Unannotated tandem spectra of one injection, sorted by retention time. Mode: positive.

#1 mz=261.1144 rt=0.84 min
strong (>30%): 125.097 130.047 134.105 143.106 179.111 197.129 210.150 223.040 227.062 259.103

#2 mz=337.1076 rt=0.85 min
strong (>30%): 152.958 172.069 212.943 223.102 240.227 292.125 293.174 306.288 337.106
medium (5-30%): 335.094

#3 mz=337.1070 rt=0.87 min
strong (>30%): 337.104
medium (5-30%): 117.062 143.071 176.145 203.901 215.258 224.096 239.229 254.920 316.887

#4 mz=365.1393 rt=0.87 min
strong (>30%): 201.021 220.018 232.068 248.008 251.089 275.902 281.104 301.151 315.921 319.081

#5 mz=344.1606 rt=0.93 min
strong (>30%): 105.042 135.053 156.808 163.072 164.073
medium (5-30%): 171.162 273.942 306.249 308.843 342.277

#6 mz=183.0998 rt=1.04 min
strong (>30%): 97.968 107.051 113.961 136.899 137.029 139.955 141.962 161.964 181.069 183.099

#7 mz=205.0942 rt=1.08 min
strong (>30%): 142.061 188.069 189.084
medium (5-30%): 117.071 118.064 144.078 149.094 156.948 170.062 187.987

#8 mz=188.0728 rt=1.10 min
strong (>30%): 106.020 112.958 118.064 128.958 141.954 146.058 147.952 155.071 170.060 186.106

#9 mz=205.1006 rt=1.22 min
strong (>30%): 188.069
medium (5-30%): 117.060 118.063 119.069 128.053 144.086 163.014 189.074 189.105 203.137

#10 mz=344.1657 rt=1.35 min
strong (>30%): 105.034 163.078 232.019 233.079 285.180 292.864
medium (5-30%): 165.082 196.902 285.271 299.189

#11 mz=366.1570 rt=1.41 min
strong (>30%): 106.859 180.063 247.185 295.845 319.184 327.124 342.418 345.108 352.020 363.312

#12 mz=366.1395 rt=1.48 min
strong (>30%): 129.827 279.112 291.762 322.260 366.140
medium (5-30%): 288.027 335.070 341.226 345.223 363.236

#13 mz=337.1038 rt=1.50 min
strong (>30%): 337.100
medium (5-30%): 183.107 193.202 271.011 273.771 293.177 320.220 330.382
weak (<5%): 227.962 328.832

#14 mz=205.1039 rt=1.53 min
strong (>30%): 188.070
medium (5-30%): 113.961 117.051 118.060 127.162 142.062 143.070 144.078 186.954 188.016

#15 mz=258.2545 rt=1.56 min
strong (>30%): 97.996 98.990 119.050 123.075 137.134 179.143 215.212 234.019 244.124 256.260

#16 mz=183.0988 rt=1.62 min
strong (>30%): 141.957 183.097
medium (5-30%): 75.042 97.966 97.980 143.955 143.992 146.936 159.969 167.106

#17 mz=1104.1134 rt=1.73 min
strong (>30%): 183.097 184.102 225.107 959.879
medium (5-30%): 761.973 842.184 920.009 943.942 998.353 1057.619

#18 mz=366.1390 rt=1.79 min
strong (>30%): 80.022 126.967 253.724 277.104 283.726 288.703 290.902 327.156 327.239 366.135

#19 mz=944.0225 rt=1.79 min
strong (>30%): 539.335 631.699 673.871 678.944 691.516 766.866 820.737 829.754 861.160 902.244

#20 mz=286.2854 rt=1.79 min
strong (>30%): 113.062 115.075 177.005 215.206 222.948 239.242 241.043 250.003 257.134 264.106

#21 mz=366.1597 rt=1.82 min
strong (>30%): 91.048 175.984 191.012 219.160 299.189 302.922 314.680 319.145 341.236 343.169

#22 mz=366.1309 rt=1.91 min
strong (>30%): 131.004 172.885 189.182 194.086 260.037 283.833 341.167 357.241 363.346 364.170

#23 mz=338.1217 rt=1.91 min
strong (>30%): 212.137 228.967 284.018 296.116 317.012 321.211 335.164 336.098 336.262
medium (5-30%): 291.252

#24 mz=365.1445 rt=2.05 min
strong (>30%): 205.082 235.109 239.011 246.743 295.099 300.982 317.164 318.182 323.218 359.248

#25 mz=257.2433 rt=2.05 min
strong (>30%): 142.015 212.165 215.206 239.161 255.228 257.244
medium (5-30%): 213.181 221.186 237.186 238.159

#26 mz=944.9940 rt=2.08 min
strong (>30%): 426.404 464.119 514.857 634.318 647.287 683.391 715.408 849.750 875.324 944.999

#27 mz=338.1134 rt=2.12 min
strong (>30%): 119.032 157.012 229.908 235.134 251.718 299.967

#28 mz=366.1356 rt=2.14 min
strong (>30%): 163.076 217.076 239.245 282.886 285.056 291.157 301.148 326.142 366.138
medium (5-30%): 364.311

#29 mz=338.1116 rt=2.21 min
strong (>30%): 102.943 182.042 295.133 296.109 336.393

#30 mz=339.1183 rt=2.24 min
strong (>30%): 337.105
medium (5-30%): 151.020 201.128 276.908 285.223 312.066 318.857 319.170 323.147 331.229

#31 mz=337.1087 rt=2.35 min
strong (>30%): 112.987 131.000 158.798 219.086 226.112 242.773 257.862 276.868 283.230 335.227

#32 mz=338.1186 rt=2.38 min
strong (>30%): 113.119 137.841 147.978 163.111 227.133 244.992 293.167 311.198 315.157 334.257

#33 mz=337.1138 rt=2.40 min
strong (>30%): 223.016 225.107 238.101 248.099 268.931 275.132 277.117 280.037 282.748 334.690

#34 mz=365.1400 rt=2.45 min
strong (>30%): 365.136
medium (5-30%): 167.111 171.021 187.047 236.072 274.835 283.130 301.210 322.250 325.908

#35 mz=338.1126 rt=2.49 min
strong (>30%): 179.063 190.960 219.131 225.123 270.124 276.213 285.277 299.193 309.022 335.292

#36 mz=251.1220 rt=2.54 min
strong (>30%): 189.083 251.125
medium (5-30%): 91.054 193.983 224.034 227.954 234.948 245.117 249.012 249.138

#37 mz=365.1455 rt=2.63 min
strong (>30%): 108.993 113.068 130.977 141.168 186.131 265.139 284.132 301.153 306.191 326.192

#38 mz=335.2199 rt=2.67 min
strong (>30%): 109.066 125.059 134.054 150.058 198.184 223.094 250.863 290.088 291.085 292.003

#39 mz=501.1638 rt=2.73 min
strong (>30%): 501.157
medium (5-30%): 257.073 297.203 300.120 302.123 323.226 369.702 453.042 480.247 482.159

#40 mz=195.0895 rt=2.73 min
strong (>30%): 195.088
medium (5-30%): 92.043 117.071 136.060 138.066 139.064 156.965 169.982 172.979

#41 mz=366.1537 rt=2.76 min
strong (>30%): 172.069 239.088 250.110 279.159 295.185 311.188 330.191 332.049 346.044 348.017

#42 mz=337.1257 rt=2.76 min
strong (>30%): 95.088 112.994 135.999 153.055 221.154 277.031 279.085 293.174 318.076 321.136

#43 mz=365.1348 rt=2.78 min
strong (>30%): 365.137
medium (5-30%): 106.052 132.100 150.148 156.079 182.099 252.767 283.147 302.143 350.170

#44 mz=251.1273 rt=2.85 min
strong (>30%): 251.124
medium (5-30%): 115.960 128.057 135.946 147.149 211.983 213.077 233.082 241.281 249.109

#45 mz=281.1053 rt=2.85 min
strong (>30%): 99.014 124.040 207.209 214.053 217.085 232.056 243.013 243.124 259.056 263.137

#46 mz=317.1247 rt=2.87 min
strong (>30%): 105.030 149.060 177.052 185.078 194.059 197.081 209.080 227.090 244.106 263.092

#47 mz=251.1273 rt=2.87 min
strong (>30%): 251.125
medium (5-30%): 109.101 141.075 146.028 209.069 215.142 223.923 227.968 229.073 249.094

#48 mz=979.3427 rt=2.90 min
strong (>30%): 501.164
medium (5-30%): 201.012 299.061 385.047 427.094 564.130 577.129 656.143 827.010 908.401

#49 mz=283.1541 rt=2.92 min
strong (>30%): 283.153
medium (5-30%): 192.095 201.040 225.110 227.071 231.017 240.006 249.150 265.147 281.135

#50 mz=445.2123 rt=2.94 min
strong (>30%): 265.142
medium (5-30%): 131.088 163.068 219.935 235.146 247.134 249.109 261.113 283.173 421.719

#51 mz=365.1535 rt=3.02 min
strong (>30%): 99.059 159.107 183.102 246.984 265.090 271.801 341.236 351.139 358.099 363.247

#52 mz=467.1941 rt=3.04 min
strong (>30%): 467.189
medium (5-30%): 94.043 110.974 113.104 191.089 241.070 283.146 296.119 424.150 464.273

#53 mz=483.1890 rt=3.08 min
strong (>30%): 143.032 165.051 249.066 267.090 295.123 303.903 307.763 385.117 445.939 480.229

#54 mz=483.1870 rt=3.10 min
strong (>30%): 181.048 483.182
medium (5-30%): 95.059 137.060 223.079 231.054 248.046 250.074 325.075 362.209

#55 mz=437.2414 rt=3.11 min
strong (>30%): 151.069 186.079 242.960 271.198 273.076 285.069 293.191 309.127 324.157 418.114

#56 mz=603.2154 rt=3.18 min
strong (>30%): 100.908 237.748 250.135 267.152 429.158 514.563 582.280 600.277 600.796 601.303

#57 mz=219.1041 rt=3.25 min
strong (>30%): 103.055 115.055 131.045 140.103 141.073 157.062 160.055 160.113 173.094 175.077

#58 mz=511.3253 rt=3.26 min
strong (>30%): 239.103 265.149 267.157 268.155 308.159 337.213 343.113 404.255 424.155 509.578

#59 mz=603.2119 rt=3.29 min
strong (>30%): 239.110 247.097 267.071 291.115 379.161 433.955 443.234 562.063 594.307 595.793

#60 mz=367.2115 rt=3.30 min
strong (>30%): 365.137
medium (5-30%): 103.051 167.049 173.126 187.192 205.074 253.147 291.103 295.028 347.071

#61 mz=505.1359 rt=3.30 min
strong (>30%): 267.156 505.132
medium (5-30%): 119.083 192.109 253.166 254.035 341.127 415.287 433.101 503.171

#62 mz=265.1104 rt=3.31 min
strong (>30%): 107.061 127.075 129.057 148.080 173.059 192.838 205.086 249.117 249.146 263.115

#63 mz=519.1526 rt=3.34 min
strong (>30%): 519.153
medium (5-30%): 158.972 184.043 220.101 305.140 323.140 443.183 445.113 475.144 519.148

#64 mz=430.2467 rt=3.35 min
strong (>30%): 213.141 233.100 242.135 242.169 275.080 356.670 386.185 387.062 393.210 430.243

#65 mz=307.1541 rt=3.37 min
strong (>30%): 115.081 115.124 119.091 149.024 151.077 167.083 183.054 205.080 269.115 305.119

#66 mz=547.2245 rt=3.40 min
strong (>30%): 180.071 257.980 400.231 457.667 476.190 489.128 494.137 495.226 538.489 547.219

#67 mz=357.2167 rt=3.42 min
strong (>30%): 357.214
medium (5-30%): 127.108 143.094 151.042 153.057 250.152 299.258 331.211 338.173 339.106

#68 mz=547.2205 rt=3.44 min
strong (>30%): 201.108 267.154 307.170 308.151 387.704 534.350
medium (5-30%): 153.047 282.096 283.160 295.089

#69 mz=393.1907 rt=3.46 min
strong (>30%): 393.189
medium (5-30%): 132.107 229.010 237.175 274.143 284.921 330.112 351.118 363.108 391.480

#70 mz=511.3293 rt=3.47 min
strong (>30%): 267.156
medium (5-30%): 157.053 181.048 234.961 259.101 267.116 267.196 268.159 293.069 501.759

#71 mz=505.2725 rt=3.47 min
strong (>30%): 150.109 166.998 193.153 211.170 222.081 265.139 267.154 299.055 384.747 444.160

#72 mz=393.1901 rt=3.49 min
strong (>30%): 393.188
medium (5-30%): 145.104 166.112 169.070 180.063 225.114 319.117 377.268 389.383 391.170

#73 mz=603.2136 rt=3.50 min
strong (>30%): 603.205
medium (5-30%): 167.075 253.144 267.152 307.153 367.226 439.662 442.961 547.972 600.621

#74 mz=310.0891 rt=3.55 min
strong (>30%): 128.982 189.779 197.112 243.043 256.104 265.126 275.103 286.202 291.100 308.132

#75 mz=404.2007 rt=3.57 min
strong (>30%): 215.145 219.091 227.005 260.130 300.158 307.125 332.129 382.210 402.175 404.195

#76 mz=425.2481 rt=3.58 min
strong (>30%): 181.114 195.094 217.129 279.109 351.184 359.064 405.198 422.203 422.795 423.205

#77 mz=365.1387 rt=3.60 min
strong (>30%): 365.135
medium (5-30%): 131.082 177.816 183.099 203.112 216.974 250.079 349.206 363.148 363.229

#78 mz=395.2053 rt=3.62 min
strong (>30%): 207.137 395.201
medium (5-30%): 139.083 200.187 213.118 231.053 341.160 391.023 393.199 393.285

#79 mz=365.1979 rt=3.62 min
strong (>30%): 174.196 261.149 265.778 266.061 305.147 309.166 309.208 345.142 363.013 363.113

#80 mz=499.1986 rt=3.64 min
strong (>30%): 499.194
medium (5-30%): 205.048 230.107 247.097 267.048 267.168 297.137 365.107 374.196 380.102

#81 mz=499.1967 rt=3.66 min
strong (>30%): 499.192
medium (5-30%): 136.078 158.928 209.083 233.072 333.137 343.094 398.110 404.165 497.182

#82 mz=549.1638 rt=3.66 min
strong (>30%): 254.967 268.164 323.132 323.157 337.101 396.008 417.189 503.140 535.034 546.238

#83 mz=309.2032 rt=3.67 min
strong (>30%): 307.148
medium (5-30%): 166.083 192.188 203.103 209.083 209.123 221.129 273.187 290.877 298.091

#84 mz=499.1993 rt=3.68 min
strong (>30%): 499.195
medium (5-30%): 182.053 185.079 309.102 313.090 328.190 348.667 436.728 437.194 445.873

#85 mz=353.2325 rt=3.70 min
strong (>30%): 351.178 351.216 353.231
medium (5-30%): 198.947 203.183 253.261 255.105 267.084 313.802 335.212

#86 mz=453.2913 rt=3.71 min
strong (>30%): 164.987 244.177 293.147 313.098 348.935 391.338 420.208 445.205 451.222 451.265

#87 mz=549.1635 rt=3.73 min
strong (>30%): 337.102 338.098 549.156
medium (5-30%): 144.972 331.182 365.135 400.398 425.040 527.000 547.159

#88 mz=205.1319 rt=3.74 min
strong (>30%): 122.964 140.903 145.015 149.067 163.946 179.121 189.075

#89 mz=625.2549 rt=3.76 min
strong (>30%): 181.051 233.071 265.142 343.101 442.252
medium (5-30%): 241.089 392.701 448.107 474.263 616.850

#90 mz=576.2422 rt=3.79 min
strong (>30%): 365.132
medium (5-30%): 172.864 211.158 228.088 234.073 244.289 365.193 366.132 454.041 556.296

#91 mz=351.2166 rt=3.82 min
strong (>30%): 351.213
medium (5-30%): 80.079 195.091 207.862 293.140 330.086 333.192 340.124 349.128 349.173

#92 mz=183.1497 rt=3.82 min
strong (>30%): 156.136 183.147
medium (5-30%): 113.961 141.952 155.066 155.105 165.092 165.131 166.089 181.046

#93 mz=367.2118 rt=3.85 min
strong (>30%): 365.135 367.211
medium (5-30%): 118.040 227.110 235.135 263.121 291.150 309.184 365.069 365.194

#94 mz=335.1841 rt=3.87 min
strong (>30%): 94.976 115.053 147.028 150.905 151.037 188.015 191.095 271.323 332.996 333.171

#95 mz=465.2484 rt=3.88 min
strong (>30%): 98.974 99.079 220.015 249.154 283.120 323.122 425.028 449.165 454.203 463.263

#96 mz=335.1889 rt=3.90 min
strong (>30%): 97.909 109.099 117.073 147.168 151.079 152.991 197.003 243.068 279.129 333.127

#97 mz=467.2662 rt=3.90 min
strong (>30%): 231.114 273.116 298.126 379.122 385.165 388.139 401.829 465.243 465.289 467.272

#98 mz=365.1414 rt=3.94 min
strong (>30%): 94.950 147.115 167.070 168.044 226.283 232.049 306.177 334.935 363.179 363.217

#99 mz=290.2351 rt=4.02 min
strong (>30%): 95.006 97.066 99.970 113.935 146.076 171.138 172.139 196.090 255.152 290.232

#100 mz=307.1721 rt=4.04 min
strong (>30%): 93.032 107.051 113.959 189.121 203.077 213.123 249.147 263.279 305.141 307.169

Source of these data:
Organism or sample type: Homo sapiens
MS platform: maXis
Preparation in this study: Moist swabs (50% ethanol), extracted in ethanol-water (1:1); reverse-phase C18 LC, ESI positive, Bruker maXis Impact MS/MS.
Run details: method: electrospray ionization (positive), C18 reverse phase, maXis Impact; material: skin swab; extract: ethanol-water (1:1); clinical group: healthy
Title: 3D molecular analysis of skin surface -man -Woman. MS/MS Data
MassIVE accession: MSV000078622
